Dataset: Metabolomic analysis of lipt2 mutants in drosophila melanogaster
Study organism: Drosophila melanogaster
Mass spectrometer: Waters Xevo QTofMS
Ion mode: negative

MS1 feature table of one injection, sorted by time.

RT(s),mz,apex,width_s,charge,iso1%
854,282.208,4.8e1,4,-,-
855,347.186,3.7e1,7,-,-
855,328.212,4.6e3,3,1,21
855,657.437,5.6e2,3,1,44
855,462.962,1.3e2,3,-,-
855,350.194,2.8e1,3,-,-
856,314.198,6.0e2,3,-,-
856,459.199,2.4e1,5,-,-
857,183.140,5.3e1,4,-,-
857,421.155,5.1e1,2,-,-
857,171.140,2.7e2,4,1,12
858,335.213,7.9e1,4,-,-
858,373.273,1.8e1,6,-,-
859,299.235,6.1e1,4,-,-
860,354.230,1.9e3,4,1,24
860,423.223,1.9e1,4,-,-
861,269.213,3.4e1,6,-,-
862,340.213,2.4e2,4,-,-
862,462.310,3.7e1,5,-,-
862,315.256,1.6e2,4,-,-
862,362.246,1.3e2,4,1,26
863,197.153,3.5e1,3,-,-
864,185.155,4.8e1,6,-,-
865,356.244,3.6e3,4,-,-
865,357.253,9.8e2,5,-,-
866,699.483,3.7e2,2,-,-
866,456.171,2.6e2,3,-,-
866,701.490,5.5e1,4,-,-
866,342.228,2.6e3,3,1,25
866,406.263,7.1e1,3,-,-
866,686.472,6.4e1,2,-,-
867,297.244,1.1e3,3,1,20
867,407.259,9.6e1,3,-,-
867,333.220,9.1e1,3,-,-
867,371.272,1.7e1,5,-,-
868,382.261,1.1e3,3,1,25
868,335.221,2.2e1,8,-,-
868,765.531,2.1e1,6,-,-
868,569.275,1.5e2,3,1,25
868,370.261,6.6e1,3,-,-
868,98.941,3.1e1,12,-,-
869,368.245,1.9e2,3,-,-
870,199.169,2.9e3,4,-,-
870,200.176,4.3e2,4,-,-
870,205.160,3.4e2,4,-,-
870,397.228,9.9e1,2,-,-
871,408.276,3.2e3,3,1,26
871,508.202,3.6e2,3,-,-
871,441.257,8.1e1,2,-,-
871,134.899,2.5e1,4,-,-
871,89.025,2.3e1,17,-,-
871,595.291,2.9e2,4,-,-
871,230.872,4.8e1,4,-,-
872,325.185,1.4e2,4,-,-
872,182.989,3.3e1,6,-,-
872,142.017,1.9e1,4,-,-
873,384.275,1.2e3,3,1,23
873,449.306,4.7e2,4,-,-
873,473.348,4.3e2,2,-,-
873,459.334,2.9e2,3,-,-
873,451.304,1.7e2,3,-,-
873,545.280,1.0e2,3,-,-
873,460.343,8.9e1,4,-,-
873,413.331,5.8e1,4,-,-
873,225.186,2.5e2,4,-,-
873,475.349,3.1e1,3,-,-
873,507.280,3.0e1,6,-,-
874,305.217,7.5e1,5,-,-
874,213.185,5.0e1,8,-,-
874,271.229,5.0e1,4,-,-
875,410.292,1.5e3,3,1,27
875,339.201,8.1e1,4,-,-
875,571.291,3.2e1,3,-,-
876,597.309,1.2e2,4,-,-
876,538.328,2.1e1,4,-,-
877,142.023,2.2e1,17,-,-
878,239.206,2.7e1,5,-,-
878,227.202,1.3e3,4,1,19
878,425.261,1.9e1,6,-,-
879,476.281,2.0e2,4,-,-
879,278.222,8.0e1,4,-,-
879,132.946,2.3e1,4,-,-
880,623.346,5.1e1,3,-,-
880,253.218,1.2e3,3,1,18
882,241.219,2.3e2,3,1,20
882,279.234,5.1e3,4,1,20
882,452.281,4.5e2,3,1,27
882,559.474,1.8e2,2,-,-
883,413.301,6.1e1,4,-,-
883,399.279,3.5e1,4,-,-
884,478.296,2.2e2,4,-,-
884,267.234,4.8e1,4,-,-
884,625.361,4.1e1,4,-,-
885,369.260,2.1e1,3,-,-
885,511.477,5.7e2,2,1,38
885,323.221,1.2e2,5,-,-
885,337.241,7.0e1,3,-,-
885,535.478,5.9e1,3,-,-
885,588.518,1.9e1,3,-,-
885,495.321,1.6e1,7,-,-
886,255.234,1.1e4,3,1,19
886,128.950,7.6e1,8,-,-
886,102.935,5.5e1,6,-,-
886,132.945,4.6e1,4,-,-
886,449.292,2.5e1,7,-,-
887,538.500,9.7e1,3,-,-
887,248.975,3.8e1,29,-,-
887,281.250,3.2e3,3,1,23
887,391.285,8.2e1,12,-,-
887,98.938,5.4e1,13,-,-
888,375.278,1.7e1,5,-,-
889,269.250,3.5e2,4,-,-
889,653.392,6.1e1,4,-,-
889,377.277,5.2e1,8,-,-
889,480.310,2.1e1,4,-,-
890,639.377,7.4e1,2,-,-
890,377.270,6.1e1,6,-,-
891,607.272,2.0e1,4,-,-
892,392.292,2.4e1,9,-,-
892,201.857,1.9e1,5,-,-
892,100.933,1.4e3,5,1,13
892,567.537,8.2e2,3,1,46
892,329.271,2.7e2,3,1,19
892,351.253,1.4e2,4,-,-
892,589.521,1.1e2,3,-,-
892,98.940,7.9e1,8,-,-
892,403.265,7.0e1,4,-,-
892,134.895,4.1e1,4,-,-
892,904.664,2.7e1,3,-,-
892,287.219,1.8e1,6,-,-
893,283.265,1.1e4,4,1,21
893,309.283,9.2e1,3,-,-
894,775.524,3.3e1,5,-,-
895,801.538,5.4e2,3,-,-
895,459.326,4.5e2,4,1,39
895,787.522,3.8e2,4,-,-
895,505.330,1.0e2,6,-,-
895,495.306,7.3e1,6,-,-
895,777.495,5.5e1,4,-,-
895,592.284,4.1e1,5,-,-
895,506.341,3.7e1,3,-,-
895,461.340,2.7e1,5,-,-
895,197.004,1.8e1,17,-,-
896,778.470,3.1e2,3,1,49
897,829.503,5.3e1,3,-,-
897,98.937,3.3e1,6,-,-
898,197.000,1.8e1,8,-,-
898,405.304,1.7e1,6,-,-
899,780.486,2.9e2,3,1,46
899,311.296,2.2e2,3,-,-
899,855.503,1.0e2,3,-,-
899,232.866,2.7e1,5,-,-
900,803.551,4.1e2,3,1,45
900,789.536,3.6e2,3,1,50
900,876.485,8.8e1,4,-,-
901,717.471,1.2e2,4,-,-
901,831.506,2.6e2,4,1,43
901,198.865,3.4e1,9,-,-
902,459.327,8.3e1,4,-,-
902,161.914,6.8e1,13,-,-
902,756.478,5.0e1,4,1,66
903,857.519,2.9e2,3,1,59
903,782.497,1.8e2,3,1,41
903,136.892,4.3e1,8,-,-
903,609.390,3.6e1,4,-,-
904,769.502,2.3e2,5,-,-
904,693.470,2.0e1,4,-,-
905,591.279,2.9e2,4,1,50
905,807.502,1.3e2,2,-,-
905,809.515,2.3e1,3,-,-
905,589.285,2.0e1,4,-,-
906,719.491,1.7e2,3,1,44
906,833.518,3.2e2,3,1,51
906,758.496,1.6e2,3,1,48
906,760.514,2.4e1,3,-,-
908,745.504,4.8e2,5,1,43
908,200.858,3.3e2,12,1,24
908,845.434,1.1e2,4,1,70
908,339.324,4.8e1,6,-,-
908,230.869,3.2e2,12,1,24
908,228.871,2.5e1,4,-,-
909,859.538,2.1e2,5,1,48
909,522.321,9.4e1,5,1,36
909,142.020,1.7e1,6,-,-
910,100.933,2.1e3,4,1,11
910,130.943,1.6e3,5,1,14
910,771.521,7.4e2,3,1,49
910,495.304,3.8e2,3,1,30
910,784.515,2.1e2,4,-,-
910,491.352,1.4e2,4,-,-
910,460.333,9.8e1,4,-,-
910,128.948,9.3e1,5,-,-
910,89.024,6.3e1,5,-,-
910,505.341,5.8e1,4,-,-
910,281.249,3.6e1,18,-,-
910,115.921,3.0e1,3,-,-
910,61.989,2.8e1,3,-,-
910,479.354,1.2e2,5,-,-
910,98.939,1.1e2,4,-,-
910,199.170,1.1e2,4,-,-
910,466.358,5.8e1,4,-,-
910,480.366,4.6e1,4,-,-
910,284.268,4.3e1,12,-,-
910,592.275,3.6e1,5,-,-
910,492.365,3.2e1,4,-,-
911,831.441,1.9e1,11,-,-
911,99.007,1.8e1,17,-,-
913,200.858,2.9e1,5,-,-
914,747.524,8.8e1,4,1,46
914,760.511,5.6e1,4,-,-
914,541.413,3.8e1,4,-,-
915,734.490,2.0e1,3,-,-
915,786.531,1.9e2,4,1,43
916,808.516,2.2e1,4,-,-
917,256.239,3.5e1,9,-,-
917,99.004,1.9e1,10,-,-
919,799.529,2.0e1,3,-,-
920,284.268,4.4e1,4,-,-
920,507.349,1.0e2,5,-,-
920,279.234,7.2e1,21,-,-
920,508.361,4.5e1,4,-,-
920,367.359,3.6e1,4,-,-
920,635.456,1.8e1,4,-,-
921,762.532,1.0e2,3,1,50
921,660.463,9.1e1,3,1,49
921,505.341,2.1e1,7,-,-
922,824.542,3.1e1,4,-,-
922,748.510,6.6e1,4,-,-
922,543.423,6.6e1,4,-,-
922,529.413,5.0e1,5,-,-
923,737.504,2.9e1,5,-,-
924,686.477,3.2e2,4,1,45
924,774.530,2.5e2,4,1,49
924,788.547,2.5e2,5,1,56
927,712.497,6.6e2,4,1,45
927,814.564,2.6e2,4,1,42
927,800.550,2.1e2,4,1,47
929,119.037,2.3e1,5,-,-
931,738.514,8.3e2,4,1,49
931,840.581,2.7e2,4,1,52
931,826.567,2.0e2,4,1,57
932,827.563,8.5e1,6,1,31
934,142.020,2.4e1,25,-,-
934,100.933,2.5e2,4,-,-
934,523.441,2.3e2,4,1,28
934,130.943,1.9e2,4,-,-
934,499.393,4.2e1,5,-,-
934,101.932,2.6e1,4,-,-
934,99.005,2.4e1,6,-,-
935,459.334,4.4e1,6,-,-
936,689.508,1.2e2,6,1,24
936,688.496,3.0e2,4,-,-
936,790.569,1.3e2,4,1,44
936,776.551,1.3e2,6,1,61
939,802.572,1.5e2,6,1,67
939,683.513,1.6e1,7,-,-
940,714.514,4.9e2,6,1,42
940,782.496,2.7e1,5,-,-
940,256.236,2.1e1,11,-,-
941,816.583,2.0e2,5,1,55
941,802.565,2.0e2,6,1,49
941,119.034,3.3e1,36,-,-
941,870.551,2.3e1,6,-,-
941,583.460,2.5e1,2,-,-
942,465.344,1.7e1,8,-,-
943,828.586,8.4e1,8,-,-
943,740.528,6.8e2,4,1,46
943,842.597,1.1e2,5,1,59
943,828.577,9.6e1,6,-,-
943,808.512,2.9e1,6,1,45
944,808.525,2.8e1,6,-,-
944,830.573,1.9e1,5,-,-
945,829.600,5.3e1,6,-,-
945,609.487,1.6e1,6,-,-
947,199.169,4.8e1,22,-,-
948,283.265,1.5e2,22,-,-
948,99.009,2.3e1,6,-,-
949,669.522,2.5e1,6,-,-
950,697.528,3.8e1,7,-,-
950,698.522,2.9e1,5,-,-
950,99.006,2.8e1,8,-,-
950,505.339,1.8e1,11,-,-
950,284.272,4.0e1,10,-,-
950,699.506,2.1e1,5,-,-
951,199.171,5.0e1,20,-,-
952,131.946,2.3e1,8,-,-
952,113.988,1.8e1,3,-,-
953,725.531,1.6e1,8,-,-
955,804.587,5.4e1,3,-,-
955,716.530,1.5e2,4,1,40
957,89.024,3.6e1,79,-,-
957,99.005,1.9e1,3,-,-
958,742.548,1.4e2,6,-,-
958,610.541,1.7e1,3,-,-
959,830.598,3.0e1,6,-,-
959,810.544,2.6e1,7,-,-
959,844.617,2.2e1,7,-,-
959,209.003,1.9e1,16,-,-
960,128.002,2.5e1,23,-,-
961,684.546,2.5e1,6,-,-
961,91.002,1.8e1,43,-,-
962,711.550,4.8e1,10,1,70
962,611.495,4.3e1,3,-,-
962,683.542,2.4e1,7,-,-
962,726.555,2.4e1,5,-,-
962,119.035,3.6e1,11,-,-
962,625.506,3.1e1,3,-,-
963,99.007,2.9e1,7,-,-
963,307.234,1.8e1,8,-,-
964,209.008,1.8e1,6,-,-
964,284.270,5.1e1,11,-,-
965,199.174,4.5e1,8,-,-
965,281.252,4.0e1,25,-,-
965,459.326,3.5e1,10,-,-
966,637.518,2.1e1,7,-,-
966,227.199,1.7e1,3,-,-
967,131.946,3.2e1,26,-,-
967,180.973,2.2e1,13,-,-
967,651.521,1.9e1,6,1,42
969,248.963,3.4e1,8,-,-
970,128.946,1.9e1,6,-,-
971,284.267,5.4e1,8,-,-
971,119.037,2.9e1,19,-,-
971,280.236,1.8e1,15,-,-
972,119.032,3.1e1,10,-,-
974,281.248,3.6e1,6,-,-
974,262.975,1.6e1,4,-,-
975,128.950,2.4e1,10,-,-
975,316.954,1.8e1,6,-,-
977,223.024,2.0e1,19,-,-
979,728.575,2.2e1,3,-,-
980,591.285,1.8e1,5,-,-
981,256.235,3.5e1,3,-,-
981,209.006,1.6e1,12,-,-
982,316.948,1.7e1,7,-,-
983,113.989,1.6e1,7,-,-
985,527.454,1.1e2,5,-,-
985,99.003,2.1e1,6,-,-
986,283.265,2.3e2,29,-,-
986,527.448,7.7e1,7,-,-
986,199.172,5.5e1,22,-,-
987,279.234,6.8e1,22,-,-
987,280.234,1.6e1,15,-,-
988,209.003,2.2e1,7,-,-
988,653.546,1.7e1,3,-,-
989,281.250,3.9e1,24,-,-
989,459.329,3.1e1,22,-,-
992,99.008,2.8e1,8,-,-
994,284.269,6.2e1,29,1,16
994,316.950,2.2e1,6,-,-
994,256.240,3.6e1,17,-,-
994,128.950,2.1e1,11,-,-
995,209.006,1.7e1,5,-,-
999,99.005,2.9e1,7,-,-
999,180.974,2.7e1,22,-,-
1000,112.985,3.8e2,72,-,-
1000,102.956,1.8e1,10,-,-
1001,119.034,4.2e1,21,-,-
1001,111.024,1.7e1,6,-,-
1001,100.933,5.3e2,3,1,12
1001,130.944,4.0e2,41,-,-
1001,359.001,6.2e1,4,-,-
1001,131.944,4.4e1,11,-,-
1001,116.971,2.5e1,4,-,-
1001,132.945,2.3e1,5,-,-
1001,98.941,1.7e1,11,-,-
1002,141.015,4.7e3,4,-,-
1002,127.000,1.4e3,4,1,5
1002,223.020,4.8e2,3,1,5
1002,305.025,4.3e2,3,-,-
1002,59.014,4.0e2,6,1,6
1002,141.226,3.3e2,3,-,-
1002,142.022,2.7e2,4,-,-
1002,387.027,2.6e2,2,-,-
1002,291.008,2.1e2,3,-,-
1002,209.003,1.7e2,3,1,10
1002,455.020,8.6e1,3,-,-
1002,276.991,7.2e1,3,-,-
1002,143.025,7.2e1,4,-,-
1002,440.999,4.8e1,2,-,-
1002,194.986,4.6e1,3,-,-
1004,156.990,3.0e2,3,1,6
1004,142.975,9.7e1,3,-,-
1006,201.025,1.0e2,4,-,-
1006,299.007,8.5e1,4,-,-
1006,217.003,1.7e3,4,1,9
1006,284.993,5.1e1,4,-,-
1007,202.987,7.1e2,5,-,-
1007,374.994,2.9e2,4,-,-
1007,360.978,2.0e2,4,-,-
1007,188.972,1.8e2,6,-,-
1007,518.971,5.5e1,4,-,-
1007,456.996,4.4e1,4,-,-
1007,361.959,4.3e1,3,-,-
1007,504.956,3.1e1,3,-,-
1007,547.955,2.0e1,6,-,-
1008,389.967,6.3e1,7,-,-
1011,231.978,3.8e2,8,1,9
1011,217.964,1.5e2,6,-,-
1011,173.971,7.6e1,9,-,-
